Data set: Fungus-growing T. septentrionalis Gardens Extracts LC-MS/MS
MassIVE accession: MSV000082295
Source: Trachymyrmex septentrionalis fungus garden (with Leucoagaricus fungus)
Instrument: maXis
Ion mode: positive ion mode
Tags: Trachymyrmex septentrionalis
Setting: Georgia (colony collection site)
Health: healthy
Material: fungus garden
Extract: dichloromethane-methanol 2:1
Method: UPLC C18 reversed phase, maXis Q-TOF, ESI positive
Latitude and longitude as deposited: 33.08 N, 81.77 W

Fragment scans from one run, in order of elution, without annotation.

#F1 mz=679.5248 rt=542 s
{mass=251.1479;height=109 / mass=279.1395;height=170 / mass=322.8403;height=80 / mass=335.1873;height=83 / mass=391.2000;height=103 / mass=391.2624;height=999 / mass=393.2554;height=97 / mass=409.2656;height=90 / mass=483.3499;height=97 / mass=521.3925;height=184 / mass=567.3893;height=78 / mass=595.4774;height=84 / mass=596.4587;height=101 / mass=679.5223;height=159}

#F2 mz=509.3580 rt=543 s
{mass=106.0716;height=94 / mass=165.1285;height=117 / mass=195.0647;height=101 / mass=219.0537;height=113 / mass=272.2736;height=86 / mass=349.2593;height=102 / mass=353.3299;height=103 / mass=354.2971;height=92 / mass=354.3202;height=87 / mass=397.2300;height=564 / mass=398.2532;height=102 / mass=422.7904;height=110 / mass=507.3140;height=141 / mass=509.3579;height=999}

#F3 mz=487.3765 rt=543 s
{mass=157.1017;height=806 / mass=171.1128;height=100 / mass=175.0692;height=130 / mass=181.0989;height=136 / mass=199.1093;height=999 / mass=217.1253;height=487 / mass=225.1296;height=88 / mass=227.1074;height=186 / mass=245.1206;height=940 / mass=246.1214;height=165 / mass=275.0487;height=91 / mass=335.1703;height=162 / mass=367.1260;height=111 / mass=475.5176;height=97}

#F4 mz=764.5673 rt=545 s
{mass=184.0747;height=153 / mass=240.2469;height=62 / mass=323.1608;height=101 / mass=351.2616;height=60 / mass=453.2404;height=67 / mass=454.2269;height=54 / mass=509.3746;height=67 / mass=575.5088;height=222 / mass=576.5082;height=323 / mass=577.5099;height=85 / mass=578.5131;height=80 / mass=579.3492;height=62 / mass=705.5099;height=85 / mass=764.5693;height=999}

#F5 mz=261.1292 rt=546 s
{mass=146.0789;height=129 / mass=198.2360;height=37 / mass=210.8772;height=86 / mass=259.1860;height=95 / mass=261.1323;height=999}

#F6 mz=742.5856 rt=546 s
{mass=149.0457;height=240 / mass=221.0842;height=231 / mass=225.0427;height=250 / mass=239.0968;height=264 / mass=276.2698;height=999 / mass=281.0506;height=582 / mass=294.2818;height=192 / mass=299.0585;height=567 / mass=300.0611;height=227 / mass=341.0160;height=283 / mass=359.0324;height=237 / mass=360.0258;height=205 / mass=601.5249;height=203 / mass=603.5323;height=255}

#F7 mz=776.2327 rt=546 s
{mass=102.0513;height=247 / mass=167.0557;height=216 / mass=184.0735;height=296 / mass=223.0645;height=220 / mass=267.0027;height=172 / mass=299.0619;height=329 / mass=355.0707;height=999 / mass=356.0284;height=182 / mass=356.0701;height=279 / mass=357.0727;height=210 / mass=359.0282;height=372 / mass=372.0970;height=196 / mass=575.5056;height=845 / mass=576.5040;height=229}

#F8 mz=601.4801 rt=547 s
{mass=135.0792;height=209 / mass=142.1605;height=204 / mass=151.0740;height=141 / mass=214.1518;height=129 / mass=232.9979;height=141 / mass=262.1426;height=141 / mass=283.2830;height=114 / mass=292.1945;height=182 / mass=321.2380;height=247 / mass=322.2313;height=147 / mass=544.3956;height=136 / mass=558.1269;height=125 / mass=599.4616;height=220 / mass=601.4714;height=999}

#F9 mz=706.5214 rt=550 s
{mass=260.1268;height=102 / mass=324.1431;height=159 / mass=327.0908;height=87 / mass=337.2385;height=76 / mass=352.1353;height=183 / mass=370.1411;height=243 / mass=418.2527;height=143 / mass=438.2678;height=97 / mass=453.2158;height=94 / mass=482.2650;height=161 / mass=579.3580;height=107 / mass=594.3989;height=309 / mass=595.4008;height=249 / mass=706.5244;height=999}

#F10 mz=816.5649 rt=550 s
{mass=166.0605;height=73 / mass=263.0809;height=74 / mass=265.2497;height=82 / mass=362.1673;height=82 / mass=575.5038;height=139 / mass=584.3976;height=71 / mass=603.5258;height=86 / mass=605.3999;height=78 / mass=705.4142;height=109 / mass=756.5519;height=74 / mass=757.5345;height=80 / mass=814.5255;height=300 / mass=815.0271;height=479 / mass=816.5599;height=999}

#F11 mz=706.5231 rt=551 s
{mass=110.0972;height=92 / mass=155.0062;height=89 / mass=260.1286;height=92 / mass=270.1193;height=112 / mass=327.0694;height=106 / mass=334.1209;height=131 / mass=352.1430;height=99 / mass=436.2834;height=195 / mass=438.2934;height=140 / mass=482.2803;height=206 / mass=594.3871;height=443 / mass=595.4055;height=140 / mass=703.5110;height=97 / mass=706.5314;height=999}

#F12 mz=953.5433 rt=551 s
{mass=149.0578;height=123 / mass=163.1077;height=244 / mass=415.1718;height=123 / mass=563.2244;height=999 / mass=564.2247;height=227 / mass=565.2228;height=54 / mass=619.2827;height=437 / mass=620.2832;height=216 / mass=675.3493;height=342 / mass=676.3558;height=205 / mass=711.2721;height=55 / mass=729.2835;height=65 / mass=731.4093;height=319 / mass=732.4128;height=203}

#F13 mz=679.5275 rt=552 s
{mass=279.1361;height=455 / mass=335.1933;height=895 / mass=336.1956;height=288 / mass=353.2045;height=483 / mass=391.2592;height=999 / mass=392.2555;height=297 / mass=409.2699;height=459 / mass=437.3268;height=296 / mass=465.3340;height=739 / mass=466.3328;height=288 / mass=483.3457;height=256 / mass=521.3960;height=441 / mass=595.4857;height=413 / mass=679.5286;height=370}

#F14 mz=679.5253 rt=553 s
{mass=177.0881;height=140 / mass=251.1391;height=245 / mass=279.1372;height=137 / mass=297.1478;height=163 / mass=307.2063;height=146 / mass=335.1931;height=999 / mass=336.1970;height=154 / mass=353.2125;height=125 / mass=363.2661;height=177 / mass=391.2551;height=458 / mass=437.3246;height=196 / mass=465.3311;height=340 / mass=595.4703;height=180 / mass=679.5224;height=170}

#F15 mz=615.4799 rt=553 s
{mass=149.0560;height=53 / mass=169.0486;height=122 / mass=170.0500;height=71 / mass=177.0858;height=999 / mass=178.0907;height=120 / mass=193.1176;height=508 / mass=195.0647;height=237 / mass=197.0793;height=56 / mass=223.0570;height=194 / mass=241.0673;height=83 / mass=265.1752;height=57 / mass=309.1999;height=151 / mass=337.2350;height=165 / mass=469.3473;height=104}

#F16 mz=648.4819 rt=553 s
{mass=177.0833;height=645 / mass=190.1187;height=658 / mass=258.1521;height=216 / mass=276.1569;height=226 / mass=286.1419;height=999 / mass=287.1457;height=253 / mass=304.1501;height=570 / mass=322.1564;height=246 / mass=332.2149;height=331 / mass=360.2103;height=210 / mass=378.2262;height=910 / mass=406.2228;height=355 / mass=462.2754;height=227 / mass=648.4848;height=467}

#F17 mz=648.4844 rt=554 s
{mass=177.0888;height=152 / mass=190.1205;height=528 / mass=245.1145;height=128 / mass=276.1602;height=110 / mass=286.1419;height=999 / mass=304.1515;height=260 / mass=322.1655;height=212 / mass=332.2233;height=142 / mass=360.2261;height=97 / mass=378.2287;height=724 / mass=406.2195;height=440 / mass=407.2260;height=113 / mass=490.3469;height=98 / mass=648.4858;height=226}

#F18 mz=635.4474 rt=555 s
{mass=199.0774;height=43 / mass=303.2223;height=44 / mass=305.2278;height=44 / mass=409.1804;height=86 / mass=450.2549;height=43 / mass=465.2542;height=60 / mass=479.3296;height=45 / mass=503.2950;height=50 / mass=521.3055;height=254 / mass=522.3140;height=58 / mass=523.3212;height=158 / mass=524.3305;height=112 / mass=633.4318;height=710 / mass=635.4480;height=999}

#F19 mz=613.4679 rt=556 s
{mass=115.0359;height=268 / mass=149.0587;height=848 / mass=151.0747;height=804 / mass=155.0674;height=230 / mass=169.0494;height=597 / mass=177.0925;height=518 / mass=179.0371;height=336 / mass=195.0647;height=999 / mass=197.0791;height=356 / mass=221.0437;height=987 / mass=223.0587;height=972 / mass=239.0550;height=518 / mass=241.0732;height=710 / mass=611.4133;height=276}

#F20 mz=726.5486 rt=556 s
{mass=182.0812;height=334 / mass=206.1873;height=668 / mass=228.0872;height=965 / mass=246.0986;height=302 / mass=330.1558;height=307 / mass=340.2118;height=999 / mass=358.2276;height=394 / mass=400.2324;height=285 / mass=452.3308;height=414 / mass=512.3551;height=447 / mass=545.5044;height=309 / mass=554.4069;height=358 / mass=666.5224;height=569 / mass=667.5379;height=465}

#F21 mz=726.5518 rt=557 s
{mass=182.0836;height=708 / mass=200.0906;height=629 / mass=228.0862;height=752 / mass=312.2146;height=351 / mass=340.2097;height=784 / mass=424.3424;height=382 / mass=425.3450;height=437 / mass=442.2758;height=899 / mass=452.3346;height=999 / mass=453.3362;height=477 / mass=470.3463;height=496 / mass=512.3622;height=401 / mass=554.4066;height=452 / mass=666.5345;height=723}

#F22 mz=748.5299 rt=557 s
{mass=163.1521;height=83 / mass=303.1974;height=154 / mass=330.1435;height=94 / mass=340.2094;height=94 / mass=442.2867;height=87 / mass=506.3538;height=87 / mass=554.4052;height=102 / mass=576.3837;height=90 / mass=577.3441;height=102 / mass=604.5334;height=89 / mass=605.5457;height=109 / mass=666.5334;height=97 / mass=688.5168;height=421 / mass=748.5283;height=999}

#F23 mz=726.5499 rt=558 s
{mass=182.0818;height=576 / mass=211.0600;height=999 / mass=228.0897;height=814 / mass=242.1033;height=380 / mass=246.1533;height=352 / mass=312.2119;height=418 / mass=340.2109;height=829 / mass=452.3315;height=616 / mass=470.3376;height=370 / mass=530.3640;height=358 / mass=554.3995;height=500 / mass=589.5231;height=599 / mass=666.5316;height=652 / mass=667.5287;height=791}

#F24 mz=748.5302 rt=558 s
{mass=143.0857;height=174 / mass=161.1276;height=159 / mass=191.1792;height=190 / mass=228.0872;height=261 / mass=246.0953;height=165 / mass=334.1694;height=380 / mass=407.3272;height=204 / mass=576.3882;height=211 / mass=605.5494;height=197 / mass=636.4076;height=290 / mass=688.5096;height=353 / mass=690.4924;height=193 / mass=703.3306;height=174 / mass=748.5341;height=999}

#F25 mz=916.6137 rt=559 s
{mass=286.1744;height=94 / mass=315.1718;height=100 / mass=360.1543;height=109 / mass=378.1938;height=294 / mass=443.2154;height=138 / mass=447.2737;height=103 / mass=554.3987;height=88 / mass=778.5909;height=136 / mass=779.5963;height=145 / mass=800.6912;height=96 / mass=856.5998;height=230 / mass=913.6365;height=108 / mass=914.6039;height=82 / mass=916.6185;height=999}

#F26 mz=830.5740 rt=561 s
{mass=236.0281;height=80 / mass=260.1643;height=56 / mass=275.0921;height=47 / mass=288.1559;height=52 / mass=295.1155;height=85 / mass=334.1623;height=213 / mass=352.1793;height=55 / mass=575.5015;height=48 / mass=658.4271;height=65 / mass=659.4374;height=62 / mass=770.5515;height=205 / mass=771.5469;height=102 / mass=828.5681;height=151 / mass=830.5746;height=999}

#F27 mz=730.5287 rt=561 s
{mass=184.0724;height=326 / mass=239.0862;height=241 / mass=294.1339;height=424 / mass=391.2822;height=454 / mass=392.2805;height=284 / mass=575.4974;height=209 / mass=589.5179;height=690 / mass=590.5279;height=332 / mass=591.5335;height=212 / mass=618.3765;height=241 / mass=727.4099;height=219 / mass=727.4858;height=279 / mass=728.5070;height=228 / mass=730.5201;height=999}

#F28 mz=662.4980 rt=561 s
{mass=178.0929;height=97 / mass=189.1621;height=77 / mass=227.2055;height=109 / mass=299.1754;height=81 / mass=308.2030;height=87 / mass=338.2281;height=72 / mass=338.2891;height=78 / mass=362.1916;height=73 / mass=376.2620;height=95 / mass=420.3100;height=100 / mass=421.2437;height=78 / mass=421.3087;height=118 / mass=477.3216;height=82 / mass=662.4907;height=999}

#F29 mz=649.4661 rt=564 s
{mass=185.0785;height=51 / mass=195.0623;height=87 / mass=213.0739;height=377 / mass=294.1337;height=169 / mass=423.2060;height=49 / mass=477.3064;height=104 / mass=535.3228;height=115 / mass=536.3344;height=56 / mass=537.3381;height=205 / mass=538.3386;height=79 / mass=589.4328;height=120 / mass=590.4360;height=51 / mass=647.4421;height=260 / mass=649.4625;height=999}

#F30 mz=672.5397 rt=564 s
{mass=109.1031;height=149 / mass=121.0587;height=115 / mass=151.0725;height=123 / mass=182.0450;height=146 / mass=194.0577;height=122 / mass=213.0752;height=999 / mass=229.0690;height=118 / mass=231.0803;height=125 / mass=239.2359;height=150 / mass=265.1837;height=125 / mass=323.2987;height=115 / mass=575.4852;height=285 / mass=575.5412;height=159 / mass=576.5237;height=157}
